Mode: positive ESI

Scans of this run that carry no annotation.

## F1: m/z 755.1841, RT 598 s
strong (>30%): 755.183
medium (5-30%): 175.133 706.149 706.482 735.505 735.828 750.829 751.185 751.523 752.520 753.539
weak (<5%): 108.085 137.106 204.157 305.877 441.306 747.500 753.036

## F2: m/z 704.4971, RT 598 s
strong (>30%): 175.130 244.167 305.875 701.477 701.813 702.144 702.981
medium (5-30%): 115.074 137.107 215.149 291.220 313.195 351.223 402.943 438.794 583.383 700.815 701.984

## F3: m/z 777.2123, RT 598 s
strong (>30%): 720.816 721.159 721.496 721.826 774.189
medium (5-30%): 87.043 117.090 157.123 281.852 301.199 505.319 722.154 737.507 755.174 773.523 774.512 774.837 775.186

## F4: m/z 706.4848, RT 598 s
strong (>30%): 706.483
weak (<5%): 175.132 186.123 215.146 233.177 247.829 267.177 286.861 305.870 363.916 438.289 447.296 621.421 679.466 703.510 704.010 704.505 704.829

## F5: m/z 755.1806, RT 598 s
strong (>30%): 755.181
medium (5-30%): 99.079 706.488 735.501 735.843 751.180 751.513 753.194 753.527
weak (<5%): 101.094 117.092 607.394 679.462 701.834 724.819 739.499 752.855 753.631

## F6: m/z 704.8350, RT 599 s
strong (>30%): 87.043 325.216 447.302 505.331 701.474 701.818 702.143 704.836
medium (5-30%): 115.075 117.091 157.103 215.147 305.873 306.205 331.209 563.381 702.487 702.817

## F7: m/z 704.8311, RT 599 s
strong (>30%): 101.095 108.084 117.091 175.132 215.145 233.174 267.181 305.869 325.213 380.245 409.266 467.309 679.466 701.479 701.808 702.147 702.484 704.822

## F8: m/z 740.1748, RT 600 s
strong (>30%): 736.167 736.509 740.171
medium (5-30%): 108.084 175.129 255.155 295.854 325.217 589.885 686.786 720.822 721.166 721.497 721.836 736.836 737.192 737.494 738.522

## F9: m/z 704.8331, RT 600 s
strong (>30%): 99.082 108.087 117.087 157.123 186.122 233.176 305.873 325.220 344.894 389.248 447.293 467.310 505.334 701.482 701.810 702.145 702.483 704.830

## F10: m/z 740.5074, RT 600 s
strong (>30%): 720.827 721.155 738.511 740.504
medium (5-30%): 117.091 447.293 467.306 503.315 505.343 506.345 679.463 721.485 736.505 736.855 737.170 737.493 738.158 738.996

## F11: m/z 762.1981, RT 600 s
strong (>30%): 101.070 409.271 706.143 706.479 706.815 707.161 759.852 760.520
medium (5-30%): 101.094 133.083 272.835 446.280 496.321 735.816 740.503 740.853 759.511 760.185

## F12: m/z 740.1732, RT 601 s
strong (>30%): 740.171
medium (5-30%): 101.096 117.089 166.128 438.292 720.830 721.152 721.500 736.172 736.502 736.832 737.500 738.504 738.547
weak (<5%): 175.134 619.394 687.134 706.147

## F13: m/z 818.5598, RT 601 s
strong (>30%): 818.554
medium (5-30%): 153.148 157.082 263.029 267.177 321.232 438.294 503.321 706.487 706.811 769.509 769.864 770.192 799.213 814.560 814.886 816.566 816.906

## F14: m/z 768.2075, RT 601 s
strong (>30%): 101.069 764.193 764.513 764.849 765.184
medium (5-30%): 243.158 447.305 475.308 504.820 505.331 576.879 620.412 721.160 765.239 765.382 765.529 766.016 768.206

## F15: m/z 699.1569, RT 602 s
strong (>30%): 117.089 215.143 247.830 267.177 331.214 380.244 389.255 409.265 409.771 438.288 447.292 467.313 496.329 505.334 525.352 554.366 696.478 696.805

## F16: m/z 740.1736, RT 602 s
strong (>30%): 740.170
medium (5-30%): 108.084 117.091 233.176 493.657 503.320 679.474 720.825 721.170 721.823 736.175 736.502 736.740 737.505 737.865 738.511
weak (<5%): 466.311 663.994

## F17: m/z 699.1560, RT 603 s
strong (>30%): 186.123 228.816 247.829 267.172 305.871 325.216 331.216 380.247 389.249 438.291 447.299 467.308 496.328 505.338 525.349 554.376 621.423 697.483

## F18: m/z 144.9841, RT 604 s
strong (>30%): 121.965 131.961 144.982
medium (5-30%): 123.964
weak (<5%): 103.958 133.960

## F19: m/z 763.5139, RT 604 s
strong (>30%): 101.070 706.146 706.478 706.816
medium (5-30%): 99.080 102.076 157.121 233.174 253.164 273.184 438.287 505.334 707.159 740.496 759.840 760.178 760.501 761.504

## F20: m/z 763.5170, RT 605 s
strong (>30%): 101.070 706.489
medium (5-30%): 117.092 311.211 504.326 706.152 706.818 707.170 740.174 740.521 759.849 760.172
weak (<5%): 87.043 291.860 388.244 417.755 496.327 679.464

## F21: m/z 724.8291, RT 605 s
strong (>30%): 685.436 686.439 721.158
medium (5-30%): 663.458 687.440 706.153 720.823 721.494 721.827 722.163 724.824
weak (<5%): 439.202 495.267 496.275 551.327 706.481 706.819 722.502

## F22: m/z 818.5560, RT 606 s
strong (>30%): 818.555
medium (5-30%): 153.139 431.286 525.353 686.422 755.172 769.846 782.547 814.886 815.561 816.569 816.902
weak (<5%): 99.089 216.146 359.912 408.264 754.847 815.202

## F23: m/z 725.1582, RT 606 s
strong (>30%): 685.437 686.442 721.495
medium (5-30%): 663.456 687.442 706.485 706.821 721.161 721.826 722.159 725.158
weak (<5%): 117.091 439.207 664.467 706.149 722.230 722.496 723.509

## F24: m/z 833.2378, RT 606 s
strong (>30%): 173.078 833.230
medium (5-30%): 774.860 829.085 829.574 830.590 830.862 831.195 831.240 831.575
weak (<5%): 123.039 288.198 319.892 393.262 433.290 711.223 784.193 831.061

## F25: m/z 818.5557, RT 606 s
strong (>30%): 818.555
medium (5-30%): 438.289 706.490 706.834 814.553
weak (<5%): 87.045 137.105 311.207 627.411 755.846 764.537 770.199 799.385 815.558 816.046 816.531 816.632 817.056

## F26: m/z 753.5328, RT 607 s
strong (>30%): 175.134 706.491 749.838 750.173 750.514 751.507 753.532
medium (5-30%): 81.027 233.175 325.210 371.241 679.460 706.821 719.843 730.803 749.516 750.842 752.016

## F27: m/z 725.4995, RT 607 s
strong (>30%): 685.437 686.441 725.496
medium (5-30%): 81.028 285.852 551.319 687.441 706.150 706.485 706.814 707.171 721.498 721.824 722.164
weak (<5%): 247.160 663.456 722.479 723.843

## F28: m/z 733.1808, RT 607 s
strong (>30%): 115.074 247.827 351.235 496.328 621.422 679.464 706.507 706.829 707.151 723.498 730.152 730.485 730.828
medium (5-30%): 179.118 186.125 549.372 563.380 731.034

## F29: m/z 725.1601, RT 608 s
strong (>30%): 685.437 686.440 721.493 725.159
medium (5-30%): 233.175 663.447 687.456 706.145 706.487 706.810 721.161 721.426 721.830 721.979 722.157 722.493 723.176 723.499

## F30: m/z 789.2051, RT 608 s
strong (>30%): 789.204
medium (5-30%): 124.085 612.405 769.848 770.196 784.867 785.202 785.244 785.541 785.879 787.552
weak (<5%): 137.104 264.182 323.150 395.251 729.505 740.183 786.402

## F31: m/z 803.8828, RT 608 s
strong (>30%): 803.880
medium (5-30%): 754.839 755.176 755.517 801.885
weak (<5%): 255.014 281.246 344.299 740.154 740.850 756.171 779.806 800.557 801.027 801.544 801.645 802.028 802.222

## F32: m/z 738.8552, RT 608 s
strong (>30%): 247.829 363.914 576.891 621.417 680.470 735.508 735.831 736.176 738.856
medium (5-30%): 81.031 244.153 331.207 496.333 553.369 563.379 720.831 734.832 736.734

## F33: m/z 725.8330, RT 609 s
strong (>30%): 685.436 725.830
medium (5-30%): 175.129 686.437 687.448 706.153 706.477 706.825 722.478 723.496 724.005 724.241
weak (<5%): 117.089 186.119 663.461 722.158 723.850 724.174

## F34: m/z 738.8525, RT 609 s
strong (>30%): 115.076 117.090 345.231 363.911 460.311 518.337 563.370 621.420 679.472 707.167 735.482 735.828 736.170 736.486 736.546 736.989 738.859
medium (5-30%): 729.480

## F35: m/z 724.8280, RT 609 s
strong (>30%): 685.438 686.439 721.158 721.493 724.824
medium (5-30%): 215.148 233.171 505.334 679.463 706.153 706.486 706.810 719.673 720.825 721.724 721.823 722.473 722.981

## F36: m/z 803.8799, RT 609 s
strong (>30%): 803.877
medium (5-30%): 754.853 801.884 802.242
weak (<5%): 187.083 330.893 384.263 389.251 404.277 706.809 740.840 752.110 754.506 800.083 800.556 801.019 802.094 802.160

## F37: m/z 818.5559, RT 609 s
strong (>30%): 818.556
medium (5-30%): 519.336 814.563
weak (<5%): 99.078 103.075 133.084 302.717 359.728 506.346 576.375 589.398 669.957 706.451 706.827 707.469 770.002 814.204 816.587

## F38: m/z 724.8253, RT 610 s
strong (>30%): 685.436 724.823
medium (5-30%): 87.043 117.088 273.166 437.283 438.285 495.265 680.480 686.444 706.148 706.489 706.810 720.828 721.158 721.500 721.832 723.157

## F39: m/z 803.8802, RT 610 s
strong (>30%): 803.880
medium (5-30%): 800.070 801.639 801.889 802.223
weak (<5%): 99.078 244.165 351.231 359.197 400.766 619.393 655.496 784.528 788.803 791.239 799.573 799.857 802.049

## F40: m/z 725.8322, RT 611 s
strong (>30%): 725.831
medium (5-30%): 175.136 685.442 723.498
weak (<5%): 99.079 117.089 157.121 267.178 686.438 706.133 706.489 706.812 707.162 722.504 723.842 724.014 724.171 724.247

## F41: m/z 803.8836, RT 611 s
strong (>30%): 803.880
medium (5-30%): 725.492 749.832 754.851 800.532 801.895 802.224
weak (<5%): 117.089 248.826 496.842 535.355 706.479 726.182 750.196 788.871 800.211 800.757 801.637

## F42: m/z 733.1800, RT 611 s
strong (>30%): 117.091 186.128 282.184 389.253 467.307 488.298 489.320 505.330 518.344 518.862 621.421 679.451 706.818 729.502 729.842 730.488 730.818 731.158

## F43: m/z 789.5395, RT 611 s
strong (>30%): 789.541
medium (5-30%): 115.073 124.087 605.403 621.421 740.168 740.508 740.840 754.854 769.857 785.592 785.866 786.547 787.543 787.887
weak (<5%): 157.123 344.905 759.185

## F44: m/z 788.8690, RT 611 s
strong (>30%): 788.870
medium (5-30%): 175.133 740.510 784.552 784.869 785.189
weak (<5%): 117.088 159.135 186.124 282.189 378.911 446.270 634.422 706.152 740.848 785.553 785.857 786.507

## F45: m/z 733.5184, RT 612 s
strong (>30%): 117.090 247.830 266.172 305.870 438.287 438.791 447.291 467.299 496.830 518.345 525.354 576.392 730.151 730.498 730.825 731.502
medium (5-30%): 233.171 373.241

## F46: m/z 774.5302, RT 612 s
strong (>30%): 774.528
medium (5-30%): 286.856 301.204 389.246 438.276 512.681 603.392 627.917 642.046 740.176 754.857 755.507 770.218 770.523 771.061 771.193 771.507 772.529

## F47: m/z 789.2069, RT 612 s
strong (>30%): 789.204
medium (5-30%): 124.087 740.161 740.503 785.569 787.217 787.539
weak (<5%): 117.093 215.094 686.440 721.653 733.821 737.498 740.841 749.834 767.504 774.044 786.558

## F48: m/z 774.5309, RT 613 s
strong (>30%): 774.526
medium (5-30%): 117.090 380.237 725.494 726.168 740.838 750.187 754.850 755.194 755.519 770.179 770.535 770.861 771.046 771.396 772.544
weak (<5%): 715.491 772.866

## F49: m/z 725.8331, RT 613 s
strong (>30%): 725.831
medium (5-30%): 685.435
weak (<5%): 99.079 101.095 115.074 175.132 186.125 305.870 325.219 496.326 686.443 722.145 723.292 723.497 723.837 723.988 724.181 724.252

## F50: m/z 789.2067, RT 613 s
strong (>30%): 789.205
medium (5-30%): 740.512 787.556
weak (<5%): 117.089 124.084 233.177 257.842 331.199 505.341 597.380 621.421 723.294 740.175 741.171 754.718 776.827 786.542 787.210

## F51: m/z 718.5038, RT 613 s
strong (>30%): 186.128 215.146 467.305 583.397 679.462 715.484 715.538 715.817 716.161 716.486
medium (5-30%): 117.091 175.135 286.858 409.270 496.333 503.317 714.716 714.974

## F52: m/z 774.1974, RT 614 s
strong (>30%): 774.194
medium (5-30%): 755.528 770.195 770.512 772.536
weak (<5%): 157.122 165.080 233.178 273.195 381.156 390.260 409.270 496.331 621.419 725.819 749.835 754.846 755.160

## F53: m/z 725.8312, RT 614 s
strong (>30%): 725.831
weak (<5%): 157.125 175.131 186.125 305.867 313.196 325.218 389.250 563.371 612.410 685.442 686.437 723.464 723.500 723.850 723.998 724.175 724.268

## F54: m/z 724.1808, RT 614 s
strong (>30%): 108.085 117.089 186.124 685.437 686.445 720.823 721.158 724.182
medium (5-30%): 157.122 175.136 389.251 409.268 447.300 564.384 679.460 687.447 722.153 722.228

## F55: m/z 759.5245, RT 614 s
strong (>30%): 740.507 740.833 755.514 755.852 756.054 756.187 759.517
medium (5-30%): 215.149 740.167 741.184 755.178 755.232 756.012 756.518 756.597 757.198 757.401 757.514

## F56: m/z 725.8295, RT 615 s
strong (>30%): 725.831
medium (5-30%): 685.443
weak (<5%): 101.094 157.122 215.147 247.829 267.172 325.218 438.292 679.461 686.440 706.492 723.497 723.698 723.742 723.846 724.172 724.247

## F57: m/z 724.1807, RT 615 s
strong (>30%): 206.136 267.184 389.260 408.260 438.286 447.293 505.343 621.421 679.461 685.438 705.471 720.505 720.822 721.153 721.483 722.486 722.533 724.181

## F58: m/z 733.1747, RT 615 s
strong (>30%): 117.090 175.129 243.153 331.221 342.724 400.257 409.264 438.289 439.283 447.287 518.847 730.022 730.138 730.180 730.490 730.828 731.154 731.491

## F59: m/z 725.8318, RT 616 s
strong (>30%): 725.830
weak (<5%): 87.047 101.095 215.144 467.310 496.325 583.391 622.426 685.436 686.434 718.502 723.023 723.171 723.483 723.842 724.010 724.176 724.245

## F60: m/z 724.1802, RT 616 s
strong (>30%): 117.089 215.141 277.229 380.235 418.287 447.284 467.310 525.856 554.869 563.378 583.398 621.446 680.462 685.434 686.432 720.829 721.157 721.495

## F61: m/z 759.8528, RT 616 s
strong (>30%): 740.508 759.856
medium (5-30%): 175.133 244.162 273.192 640.930 725.492 740.174 740.841 741.170 755.514 755.843 756.042 756.188 756.539 757.064 757.510 757.857

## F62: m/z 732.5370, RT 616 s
strong (>30%): 732.532
medium (5-30%): 99.078 108.084 175.132 229.152 282.190 286.856 409.264 489.361 489.829 518.346 575.393 635.281 730.151 730.491 730.548 730.826 731.012

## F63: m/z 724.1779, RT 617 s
strong (>30%): 87.042 157.122 302.208 325.213 438.287 447.301 505.337 685.435 686.441 720.812 721.162 721.492 722.529 724.182
medium (5-30%): 101.097 186.124 380.241 467.315

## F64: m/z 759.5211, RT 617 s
strong (>30%): 759.516
medium (5-30%): 409.784 725.501 725.825 740.162 740.501 740.844 741.174 742.265 755.177 755.521 755.851 756.041 756.196 756.518 757.534 757.625 757.768

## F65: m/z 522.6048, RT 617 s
strong (>30%): 270.316 298.347 520.583
medium (5-30%): 153.058 158.953 221.115 271.324 275.185 296.320 299.350 307.152 353.150 454.105 457.223 499.277 519.344 520.127 520.661

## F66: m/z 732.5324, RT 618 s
strong (>30%): 732.535
medium (5-30%): 87.041 99.078 117.088 243.156 273.191 357.101 389.248 429.784 438.285 447.311 467.308 488.817 729.226 730.157 730.490 730.823 731.032

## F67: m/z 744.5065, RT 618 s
strong (>30%): 740.508 740.840 741.173 741.510
medium (5-30%): 725.500 725.840 740.174 741.831 744.505
weak (<5%): 433.254 677.409 726.171 726.503 727.170 739.378 741.590 742.172 742.519

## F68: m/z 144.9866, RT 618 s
strong (>30%): 121.965 131.961
medium (5-30%): 123.962
weak (<5%): 122.968 133.960

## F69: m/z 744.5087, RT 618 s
strong (>30%): 740.506 740.839 741.177
medium (5-30%): 725.497 725.827 726.169 740.175 741.509 741.853 744.511
weak (<5%): 329.197 603.415 612.413 726.506 726.831 739.835 742.180 742.730

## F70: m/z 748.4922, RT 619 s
strong (>30%): 725.498 725.828 726.171 726.495 744.515 744.838 745.171 745.502
medium (5-30%): 87.043 175.133 299.291 518.346 719.821 724.994 745.841 745.999 746.156 746.529

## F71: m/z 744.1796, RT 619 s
strong (>30%): 740.173 740.506 740.840 741.173
medium (5-30%): 725.497 725.825 726.166 741.506 741.848 744.172
weak (<5%): 108.083 233.175 726.075 740.413 740.758 741.408 742.180 742.517

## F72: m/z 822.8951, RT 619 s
strong (>30%): 818.888 822.889
medium (5-30%): 330.877 631.981 751.808 774.195 774.526 790.079 803.551 803.878 818.551 819.234 819.450 819.577 820.228 820.568 821.078 821.104

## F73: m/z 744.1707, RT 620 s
strong (>30%): 740.172 740.512 740.838 741.178
medium (5-30%): 725.494 725.827 726.475 741.511 741.849 742.011 744.173
weak (<5%): 720.990 726.144 726.833 740.608 740.939 742.172 742.521

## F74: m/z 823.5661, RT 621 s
strong (>30%): 823.559
medium (5-30%): 175.135 419.257 547.883 560.131 725.831 774.188 774.530 774.856 775.221 782.286 803.541 803.884 804.198 819.563 820.586 821.587 821.887
